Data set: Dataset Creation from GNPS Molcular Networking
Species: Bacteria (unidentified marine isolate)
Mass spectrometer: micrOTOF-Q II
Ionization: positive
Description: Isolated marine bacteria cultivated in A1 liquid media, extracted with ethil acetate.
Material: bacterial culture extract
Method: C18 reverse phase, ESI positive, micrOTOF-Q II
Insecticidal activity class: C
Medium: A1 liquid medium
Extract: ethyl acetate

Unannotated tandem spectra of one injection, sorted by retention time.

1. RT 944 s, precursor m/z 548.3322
548.337:100 546.772:3 546.352:17 545.437:3 545.323:3 530.249:3 514.380:3 510.364:4 501.204:3 500.198:3 461.133:3 393.134:4 386.126:4 359.114:4 355.870:4 337.145:3 307.093:4 297.134:4 285.166:4 283.155:3 283.074:3 274.083:3 158.062:6 157.118:3 146.053:3 138.073:3 132.070:5 130.062:5

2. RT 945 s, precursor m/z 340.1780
340.181:100 338.196:5 324.166:4 323.157:5 322.188:18 322.066:3 319.122:4 308.258:3 305.120:3 297.154:3 294.150:25 285.235:3 284.125:3 279.071:3 278.156:3 276.158:4 275.176:3 268.155:3 195.164:3 181.085:3 154.058:3 144.032:3 130.062:10 126.039:3 108.076:3 107.065:3 105.051:3 98.059:4

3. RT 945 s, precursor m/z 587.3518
587.345:100 570.371:9 569.331:12 569.215:12 568.376:8 568.130:7 567.291:9 553.391:16 553.195:9 551.302:7 519.292:9 515.131:7 456.300:7 398.337:7 370.182:7 353.240:10 347.131:8 345.106:8 331.151:8 323.184:10 317.115:10 316.107:9 314.139:7 303.983:6 298.125:9 273.109:7 181.068:11 120.089:6

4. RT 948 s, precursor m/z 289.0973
289.096:100 287.180:12 273.102:4 272.077:7 271.220:4 270.140:3 265.097:4 264.200:4 262.119:4 258.093:5 245.071:3 229.820:2 183.046:3 163.123:5 157.045:3 156.046:9 155.058:8 141.073:4 138.097:2 130.066:6 129.051:3 128.057:5 121.069:4 107.077:4 105.025:4 103.070:3 95.088:3 94.041:2

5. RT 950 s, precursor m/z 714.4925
714.495:100 429.255:1 98.098:1

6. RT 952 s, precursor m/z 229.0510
145.060:3 144.046:31 130.005:3 117.052:9 116.048:100 95.085:4 93.031:2 89.033:10 86.003:5

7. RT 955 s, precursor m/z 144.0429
137.838:9 115.042:35 114.018:16 113.138:22 113.030:31 112.018:100 111.842:10 102.043:26

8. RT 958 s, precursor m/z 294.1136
277.153:30 276.158:93 275.190:34 265.122:16 249.079:15 248.241:13 174.054:36 159.119:16 146.059:22 135.078:13 131.086:25 130.062:95 129.061:22 128.048:33 122.109:14 121.083:13 120.087:13 119.085:56 117.049:14 109.092:28 107.086:51 105.072:66 104.054:34 103.055:100 102.060:24 95.074:14 93.065:40 91.052:73

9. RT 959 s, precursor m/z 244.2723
226.270:27 226.218:26 184.193:32 165.121:26 145.086:23 129.067:45 124.028:11 120.083:25 115.052:15 112.017:20 107.066:36 105.067:41 103.053:100 97.100:25 95.083:26

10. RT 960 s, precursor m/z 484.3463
482.302:65 466.311:33 447.328:44 441.204:41 439.292:34 431.313:23 429.239:23 428.186:27 413.291:45 411.292:25 408.146:29 404.074:32 401.196:24 381.322:25 371.265:34 370.206:26 365.273:24 354.258:24 327.186:54 318.101:27 317.154:29 294.068:31 292.988:58 274.086:32 157.139:23 146.018:24 117.086:100 105.077:47

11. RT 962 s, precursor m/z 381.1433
365.140:3 364.136:18 363.136:100 349.129:2 348.109:31 347.110:3 336.141:2 335.130:7 334.090:2 332.098:3 328.265:2 327.227:2 322.124:2 317.089:3 289.092:2 277.091:2 255.219:2 135.047:6 122.067:2 119.046:5 105.036:2

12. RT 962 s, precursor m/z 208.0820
206.128:15 179.080:7 178.031:15 169.086:8 165.051:9 164.018:10 142.953:6 141.061:10 140.051:56 137.053:13 132.044:11 125.001:100 123.992:52 121.050:27 120.051:21 119.040:58 117.158:15 115.054:74 114.046:19 113.049:12 111.009:11 105.067:15 104.894:6 104.060:14 103.051:14 98.004:9 97.004:79 95.071:9

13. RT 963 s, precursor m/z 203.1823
153.074:7 148.121:7 147.116:12 142.059:6 133.067:12 131.074:7 127.021:9 125.107:4 123.123:12 121.103:20 120.085:5 119.082:46 119.027:4 118.068:15 117.066:9 115.078:6 112.014:6 109.104:22 107.080:41 106.071:25 105.069:100 103.056:20 96.092:7 95.913:4 95.083:38 93.070:23 92.047:10 91.050:40

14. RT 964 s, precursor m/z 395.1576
393.306:35 393.162:38 379.194:43 377.309:21 376.190:22 363.155:32 359.391:28 359.255:100 359.126:19 343.219:26 341.242:42 337.114:24 322.101:22 317.209:19 317.024:19 312.276:24 308.104:27 287.246:37 286.092:34 280.134:20 277.041:20 269.198:20 254.103:20 130.068:25 110.058:22 105.060:25 99.100:20 98.093:86

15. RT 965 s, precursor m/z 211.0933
169.080:5 168.071:2 142.066:3 141.060:4 140.050:18 139.052:4 116.054:13 115.054:100 114.033:3 113.038:4

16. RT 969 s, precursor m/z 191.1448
144.076:39 129.055:42 120.047:33 119.069:45 118.996:12 115.061:30 107.066:58 106.074:44 105.062:48 104.984:11 102.051:40 93.066:56 91.047:100

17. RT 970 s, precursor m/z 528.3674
526.262:81 512.300:100 511.342:80 494.351:70 493.301:66 481.196:64 463.277:52 457.317:64 398.103:80 397.313:69 397.227:64 380.163:59 365.139:64 361.135:71 355.233:91 343.116:83 342.137:62 326.126:69 325.098:57 318.096:57 301.085:57 298.225:51 293.130:55 289.151:55 279.124:92 126.087:51 109.094:92 95.055:64

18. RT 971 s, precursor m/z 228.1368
169.089:7 168.066:7 150.095:16 141.073:8 131.080:11 130.061:9 129.066:29 128.068:19 127.058:8 123.058:14 122.063:12 121.101:11 120.077:11 116.053:19 115.053:100 108.104:23 107.073:27 106.073:25 105.057:63 104.045:19 103.048:7 100.079:8 98.062:11 95.088:9 94.059:27 93.049:7 92.057:10 91.051:98

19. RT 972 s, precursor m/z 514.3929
500.301:3 482.295:14 480.282:7 479.354:16 465.293:7 464.284:100 339.266:3 327.201:5 126.024:4 121.098:3 109.103:3 107.080:4

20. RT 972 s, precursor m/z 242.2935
164.030:12 163.138:26 161.178:12 138.013:21 131.089:21 130.070:39 123.086:39 121.046:12 120.044:38 119.086:20 117.058:26 113.050:21 111.078:24 110.090:27 110.006:51 109.017:24 108.059:30 107.058:60 105.073:100 104.066:23 103.039:38 99.069:24 97.078:34 96.075:23 95.069:37 93.066:39 92.057:30 91.052:21

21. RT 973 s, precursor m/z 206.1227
179.083:40 162.049:69 148.036:40 146.089:42 134.063:34 133.082:41 132.965:9 128.050:43 127.171:10 127.036:48 126.041:100 117.055:42 116.053:36 106.068:79 105.062:45 104.039:29 75.939:35

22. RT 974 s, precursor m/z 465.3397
463.189:74 450.170:48 449.208:63 445.311:53 427.299:70 419.217:53 413.314:62 412.289:100 399.217:40 397.301:48 395.257:38 381.082:45 377.298:43 370.272:57 352.154:38 348.130:68 335.328:46 332.116:38 320.153:38 310.249:35 301.107:37 297.213:79 294.298:35 286.156:46 279.119:36 159.075:38 130.062:40 123.105:35

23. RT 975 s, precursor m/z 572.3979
572.392:100 570.336:54 569.390:26 555.350:20 553.230:33 502.339:21 427.132:19 425.100:19 390.069:17 342.213:20 341.207:41 339.095:19 336.092:17 332.142:19 327.201:20 316.135:19 309.108:18 286.089:22 283.171:41 274.051:18 273.129:28 258.087:17 211.085:20 157.123:29 117.070:18 111.119:17 105.072:24 96.038:20

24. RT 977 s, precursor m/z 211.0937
211.093:10 193.081:5 192.071:2 170.080:3 169.078:20 168.069:12 167.062:7 166.062:3 142.064:8 141.055:11 140.050:41 139.054:8 117.055:2 116.055:14 115.054:100 114.043:4 113.039:4

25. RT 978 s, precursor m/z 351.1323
335.138:8 334.134:20 333.125:66 329.107:6 323.148:8 322.092:6 318.095:32 308.135:14 305.110:9 304.277:6 304.110:8 290.108:10 283.007:6 282.126:7 280.116:7 279.146:5 274.989:6 255.308:6 146.065:12 136.079:6 133.084:5 116.048:13 107.083:6 106.035:9 105.034:100 103.041:6 97.019:9 91.047:14

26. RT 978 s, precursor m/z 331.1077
331.109:100 329.097:6 315.162:2 314.120:3 312.194:3 303.100:2 302.100:2 297.222:2 294.261:2 289.017:2 285.123:2 284.253:3 276.193:3 258.197:2 255.146:2 168.070:2 161.146:2 154.096:3 146.059:5 130.063:19 128.047:5 120.084:2 119.098:3 111.114:2 110.132:2 106.068:2 103.056:4 100.075:2

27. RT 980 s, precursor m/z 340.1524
340.153:100 338.244:3 324.148:4 323.261:2 323.147:4 322.142:18 321.216:3 308.152:2 305.219:2 303.277:2 303.174:3 291.206:2 285.218:2 285.117:2 264.092:2 262.092:2 257.099:17 256.099:53 235.089:2 208.110:2 143.065:2 133.053:2 130.064:15 129.055:5 126.060:2 115.053:2 104.056:3 99.040:2

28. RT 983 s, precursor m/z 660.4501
660.448:100 658.385:11 658.272:15 654.865:9 643.410:23 528.159:8 527.349:9 508.133:8 489.716:9 449.724:8 435.203:8 430.188:11 420.145:10 410.396:8 389.704:9 373.266:12 371.233:23 363.258:8 351.199:8 345.131:9 343.117:8 342.188:8 339.254:12 311.110:8 288.287:20 287.119:8 109.105:9 95.078:8

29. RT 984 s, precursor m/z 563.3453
563.344:100 561.338:12 561.133:3 560.385:3 547.361:3 546.351:4 530.114:3 528.301:5 527.330:4 461.285:3 451.229:3 418.167:3 397.093:3 394.141:4 393.231:3 374.182:4 371.258:3 356.259:3 351.235:3 323.157:3 291.202:3 280.202:4 270.169:3 269.188:3 252.191:3 133.070:4 130.063:3 105.072:3

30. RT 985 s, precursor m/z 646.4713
644.383:17 612.448:26 611.443:100 611.297:24 567.433:16 537.273:14 495.192:18 459.279:30 453.156:19 437.123:15 422.146:17 421.149:23 411.262:18 373.261:14 372.194:17 339.240:18 333.209:29 331.200:30 329.246:16 309.175:14 303.253:14 302.168:14 285.234:18 274.083:14 269.093:20 167.197:14 144.034:14 110.060:16

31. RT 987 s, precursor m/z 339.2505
339.246:100 337.194:23 322.160:15 321.239:24 320.243:17 319.319:14 308.139:13 307.136:12 304.142:21 303.187:18 299.196:13 295.115:33 294.200:16 293.095:25 284.070:13 275.202:14 269.220:15 261.177:21 256.093:59 244.115:16 130.069:46 128.037:17 121.096:13 112.107:15 109.097:21 108.080:16 107.082:28 91.048:13

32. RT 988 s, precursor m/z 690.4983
690.503:100 688.332:12 674.497:47 673.472:95 671.382:13 656.456:21 655.441:29 635.482:11 481.339:14 442.256:12 440.504:9 425.295:18 424.294:16 403.156:11 396.129:9 385.166:10 371.260:23 365.251:36 342.142:9 307.216:13 288.272:10 286.274:14 286.153:12 285.111:41 284.129:29 283.152:15 133.101:23 95.040:10

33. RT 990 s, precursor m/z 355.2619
355.264:100 353.248:6 337.254:5 335.228:1 320.237:1 319.248:3 285.185:1 279.204:1 275.183:1 273.180:3 261.192:2 259.171:2 145.095:2 133.096:2 131.081:3 123.078:1 120.085:1 119.082:10 118.077:1 117.068:1 109.098:2 107.084:6 106.075:1 105.069:15 103.049:2 95.079:2 93.069:1 91.050:3

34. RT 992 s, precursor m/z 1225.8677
820.591:4 819.589:17 818.587:56 817.584:100 816.570:11 815.567:12 799.563:2 391.284:3 375.282:4 374.277:27 373.275:94 372.258:3 371.260:7 357.272:3 356.265:21 355.265:74 337.253:3

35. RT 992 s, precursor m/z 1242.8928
837.608:4 836.614:17 835.612:53 834.607:100 833.597:18 832.594:22 831.579:3 819.590:4 818.585:14 817.581:26 816.572:3 815.566:3 799.575:4 427.324:13 426.322:48 425.309:19 424.306:46 392.287:3 391.283:9 389.272:3 375.282:4 374.277:22 373.275:73 372.262:6 371.259:12 356.265:10 355.263:39 353.246:3

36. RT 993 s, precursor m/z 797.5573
584.363:3 424.317:3 394.306:6 393.655:3 393.172:3 392.193:3 391.277:3 389.260:3 374.272:13 373.274:22 372.259:10 371.255:37 357.250:3 356.263:20 355.262:100 354.238:9 353.263:6 337.256:3 336.234:4 319.235:2 317.212:4 278.259:2 275.213:4 273.174:4 269.196:2 261.187:5 187.167:3 145.102:2

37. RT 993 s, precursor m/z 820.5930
820.599:27 803.556:10 802.624:16 417.154:14 416.232:11 415.146:13 414.274:15 414.099:13 413.310:11 412.300:13 398.115:12 397.191:10 395.294:21 377.300:9 376.289:27 375.277:74 374.277:100 373.270:32 359.276:13 358.272:43 357.275:89 356.264:89 355.277:32 354.240:10 315.222:10 110.062:11 107.083:15 105.064:15

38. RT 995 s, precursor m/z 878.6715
863.634:100 862.639:75 826.619:15 475.329:29 474.314:24 473.321:63 472.388:25 471.379:72 470.382:32 454.363:39 453.378:15 436.335:23 429.264:30 418.330:25 417.327:25 400.320:15 399.334:34 391.284:19 383.318:21 382.315:66 381.319:50 373.273:15 365.308:34 364.298:31 363.304:25 356.265:40 355.260:32 109.097:20

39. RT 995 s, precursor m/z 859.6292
844.631:8 843.618:12 826.615:8 825.629:12 824.606:6 454.356:11 453.352:20 435.349:16 419.330:8 418.336:38 417.337:74 400.328:54 399.323:100 398.316:19 397.313:17 382.319:47 381.315:98 374.273:8 373.273:29 371.256:6 364.304:20 363.301:54 356.271:11 355.264:26 309.246:6 271.210:10 110.101:9 109.103:25

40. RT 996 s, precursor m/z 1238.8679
836.608:7 835.610:37 834.608:84 833.595:27 832.593:52 831.577:10 830.580:17 819.584:3 818.584:10 817.581:24 816.580:2 815.568:6 799.571:3 427.322:11 426.321:48 425.309:29 424.307:100 391.286:8 389.269:8 375.283:2 374.278:16 373.274:70 372.261:9 371.259:29 356.265:6 355.264:35 353.243:4

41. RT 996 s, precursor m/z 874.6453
861.643:34 860.645:8 859.628:10 471.379:13 470.383:68 469.370:50 468.373:81 453.357:14 426.321:12 425.311:28 424.306:100 417.335:21 416.325:8 415.317:16 399.325:32 398.317:9 397.310:30 382.317:8 381.312:44 379.300:11 373.266:12 372.262:21 371.258:85 363.300:28 355.265:18 353.250:19 335.235:7 109.102:17

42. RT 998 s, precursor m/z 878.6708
863.658:91 862.660:55 475.339:66 474.329:34 473.327:100 472.370:18 471.379:43 470.380:38 454.357:22 453.359:16 436.341:18 430.281:22 429.265:85 418.336:56 417.340:58 401.333:24 400.322:75 399.327:66 383.319:36 382.316:70 381.311:59 375.278:15 374.271:25 363.309:22 357.267:15 356.280:36 355.261:47 109.099:56

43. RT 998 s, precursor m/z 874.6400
861.640:31 860.636:10 859.633:18 471.387:13 470.384:59 469.371:38 468.366:78 453.351:17 426.312:11 425.311:26 424.308:100 417.334:28 415.319:15 400.328:6 399.322:30 398.314:9 397.309:21 382.316:6 381.316:44 379.305:11 373.274:12 372.265:25 371.258:87 363.309:17 355.263:17 354.255:6 353.251:18 109.101:20

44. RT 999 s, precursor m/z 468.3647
468.364:17 466.308:11 418.351:10 417.332:29 416.315:21 415.320:69 400.333:6 399.322:46 398.310:32 397.310:100 381.315:43 380.308:8 379.293:38 372.263:22 371.258:54 364.307:8 363.306:26 356.269:9 355.260:9 353.247:8 311.227:5 269.195:5 267.183:5 262.065:5 130.074:7 109.103:34 107.084:15 105.073:5

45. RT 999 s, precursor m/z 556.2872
556.285:64 554.274:100 540.251:3 539.275:3 538.242:5 524.390:2 523.386:14 440.193:2 438.184:3 420.184:5 371.231:3 328.108:2 314.101:3 313.097:2 312.082:2 290.101:3 289.095:4 288.087:15 276.080:3

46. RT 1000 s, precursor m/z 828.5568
426.317:3 425.308:20 424.307:100 373.269:2 372.260:13 371.259:64 355.264:2 354.248:3 353.247:17 335.237:5

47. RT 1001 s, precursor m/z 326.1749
326.177:100 324.178:1 298.179:4 295.153:15 294.152:40 273.232:4 266.147:2 256.211:1 255.207:2 207.108:1 180.071:2 168.080:2 155.083:1 154.068:2 144.079:1 143.077:1 136.011:1 131.061:1 130.062:8 117.071:1 116.050:1 112.076:1 110.053:1 108.072:1 107.075:3 105.056:1 103.049:1 79.050:1

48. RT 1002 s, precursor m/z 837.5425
639.147:4 472.297:4 469.317:3 446.221:5 445.235:12 444.235:3 443.237:3 443.107:3 434.201:4 433.175:4 432.285:25 431.277:100 430.264:75 429.265:80 429.052:3 416.334:3 398.243:3 390.146:3 389.190:4 372.268:4 371.260:8 361.270:3 359.263:4 357.267:3 355.248:4 336.246:3 259.088:3 109.098:3

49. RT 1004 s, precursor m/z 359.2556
359.260:62 357.093:12 342.245:37 341.248:100 340.139:8 331.266:25 324.246:15 323.237:23 314.254:9 313.220:16 305.225:9 303.220:16 288.208:14 287.204:50 285.186:10 269.195:8 143.076:10 135.113:7 130.080:7 118.076:12 117.068:13 109.101:7 107.080:38 106.071:8 105.070:30 95.085:9 93.061:9 91.050:13

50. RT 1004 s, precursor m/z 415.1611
415.167:100 413.269:2 399.311:4 399.179:3 398.163:6 397.298:4 397.156:20 381.314:3 375.173:4 373.163:6 362.282:2 355.138:3 352.120:3 348.153:3 347.144:16 331.101:7 327.150:2 326.264:2 310.122:2 289.120:2 284.076:3 278.097:3 270.149:2 263.087:5 259.117:7 130.060:3 107.087:3 105.073:5

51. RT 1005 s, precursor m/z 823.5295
769.249:4 510.223:5 472.316:6 466.367:4 461.224:6 432.280:13 432.141:7 431.273:100 430.267:54 429.263:72 426.853:5 421.127:10 419.149:12 418.175:14 417.238:10 416.179:14 415.185:5 402.308:12 402.184:4 401.295:5 381.326:5 353.168:5 333.010:5 327.095:5 252.035:4 132.101:4 110.061:5 108.042:4
